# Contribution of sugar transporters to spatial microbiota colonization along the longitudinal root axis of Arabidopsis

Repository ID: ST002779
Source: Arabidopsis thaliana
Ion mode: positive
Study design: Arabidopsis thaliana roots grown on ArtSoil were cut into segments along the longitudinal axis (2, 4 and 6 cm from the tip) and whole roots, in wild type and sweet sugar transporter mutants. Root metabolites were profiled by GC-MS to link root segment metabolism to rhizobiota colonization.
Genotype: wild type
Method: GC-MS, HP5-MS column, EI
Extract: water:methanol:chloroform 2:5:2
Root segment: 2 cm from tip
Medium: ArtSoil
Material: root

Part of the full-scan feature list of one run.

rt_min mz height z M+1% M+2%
24.41 192.995 4.6e3 - - -
24.44 328.038 3.2e3 - - -
24.45 269.044 2.6e3 - - -
24.45 156.009 3.4e3 2 35 -
24.48 329.036 3.1e3 - - -
24.48 504.114 3.2e3 - - -
24.48 217.102 7.0e3 - - -
24.48 356.074 6.2e3 - - -
24.48 362.174 4.4e3 - - -
24.49 503.114 5.7e3 - - -
24.49 204.102 4.0e3 - - -
24.49 400.997 2.5e3 1 36 -
24.49 369.126 2.5e3 1 33 -
24.49 169.070 2.5e3 - - -
24.49 221.087 1.3e4 1 24 17
24.49 267.010 6.9e3 - - -
24.49 357.074 4.4e3 1 30 -
24.49 343.035 4.1e3 - - -
24.49 295.107 3.6e3 1 29 -
24.49 437.207 3.5e3 1 39 -
24.49 361.173 1.3e4 - - -
24.50 207.163 3.1e3 - - -
24.51 269.043 3.3e3 - - -
24.51 328.032 3.3e3 - - -
24.52 255.021 3.4e3 - - -
24.54 192.997 4.4e3 - - -
24.57 328.035 3.0e3 - - -
24.57 406.084 2.6e3 - - -
24.58 346.090 3.0e3 - - -
24.60 329.034 2.9e3 - - -
24.61 328.038 3.3e3 - - -
24.64 321.125 1.2e4 1 29 12
24.64 361.172 7.3e3 1 36 16
24.64 169.070 3.3e3 1 21 -
24.64 243.125 2.9e3 - - -
24.64 271.118 2.6e3 1 30 -
24.64 217.098 8.6e3 - - -
24.64 450.215 4.5e3 1 44 26
24.64 218.103 2.5e3 - - -
24.65 343.036 3.8e3 - - -
24.67 343.040 3.4e3 - - -
24.69 192.995 4.3e3 - - -
24.69 255.020 3.2e3 - - -
24.70 343.037 4.0e3 - - -
24.72 192.999 3.8e3 - - -
24.73 328.033 3.2e3 - - -
24.75 488.373 9.4e3 1 34 10
24.75 179.090 7.0e3 - - -
24.75 219.087 6.1e3 1 25 -
24.75 238.103 5.2e3 1 21 -
24.75 217.096 3.9e3 - - -
24.75 236.089 6.2e3 - - -
24.75 192.098 3.9e3 - - -
24.76 69.071 2.7e3 - - -
24.79 327.031 9.3e3 - - -
24.79 255.020 3.4e3 - - -
24.81 192.996 4.3e3 - - -
24.81 406.087 2.7e3 - - -
24.82 195.057 2.5e3 - - -
24.85 217.095 3.6e3 - - -
24.85 329.037 3.5e3 - - -
24.85 328.037 2.9e3 - - -
24.86 403.046 2.9e3 1 37 -
24.90 248.993 4.4e3 - - -
24.93 192.999 3.7e3 - - -
24.94 283.051 5.7e3 - - -
24.96 343.037 3.7e3 - - -
24.97 192.997 4.2e3 - - -
25.00 269.046 2.5e3 - - -
25.00 327.031 8.8e3 - - -
25.03 67.055 2.5e3 - - -
25.04 129.074 6.6e3 - - -
25.04 385.317 3.2e3 1 29 15
25.07 217.095 3.3e3 - - -
25.08 192.998 4.4e3 - - -
25.09 327.031 8.8e3 - - -
25.09 343.040 3.6e3 - - -
25.11 328.036 2.7e3 - - -
25.13 129.072 2.8e3 - - -
25.19 156.008 2.6e3 - - -
25.21 343.038 3.9e3 - - -
25.23 255.020 3.5e3 - - -
25.25 343.044 3.1e3 - - -
25.29 329.034 2.9e3 - - -
25.31 269.044 2.5e3 - - -
25.32 192.998 4.5e3 - - -
25.34 328.038 2.9e3 - - -
25.36 207.162 2.9e3 - - -
25.38 632.472 5.4e3 1 53 24
25.39 195.059 2.5e3 1 22 -
25.44 403.047 2.8e3 1 41 -
25.44 192.996 4.2e3 - - -
25.44 255.020 3.2e3 - - -
25.45 343.039 3.4e3 - - -
25.45 217.093 3.1e3 - - -
25.48 267.008 5.3e3 - - -
25.49 225.046 2.6e3 - - -
25.52 207.159 2.9e3 - - -
25.53 217.092 2.7e3 - - -
25.54 329.039 3.0e3 - - -
25.56 343.034 3.8e3 - - -
25.57 327.030 8.9e3 - - -
25.58 217.094 2.6e3 - - -
25.60 343.036 3.7e3 - - -
25.61 343.032 3.7e3 - - -
25.61 295.105 2.5e3 - - -
25.62 221.087 8.3e3 1 26 -
25.62 503.112 4.1e3 1 52 -
25.62 357.073 3.6e3 - - -
25.62 207.162 2.9e3 - - -
25.63 217.095 2.8e3 - - -
25.64 403.047 2.7e3 - - -
25.65 328.031 2.8e3 - - -
25.66 406.087 2.6e3 - - -
25.68 316.199 3.4e3 - - -
25.69 662.451 5.3e3 1 48 -
25.69 328.034 3.1e3 - - -
25.69 647.427 9.1e3 1 46 13
25.70 316.202 4.1e3 2 48 -
25.70 403.043 2.8e3 1 42 -
25.71 327.029 8.3e3 - - -
25.72 217.096 2.7e3 - - -
25.74 329.034 2.9e3 - - -
25.78 403.044 2.6e3 1 42 -
25.79 329.031 2.5e3 - - -
25.81 217.094 2.9e3 - - -
25.82 343.032 3.5e3 - - -
25.85 207.158 2.8e3 - - -
25.89 207.163 2.8e3 - - -
25.93 329.037 2.6e3 1 32 -
25.94 343.038 3.5e3 - - -
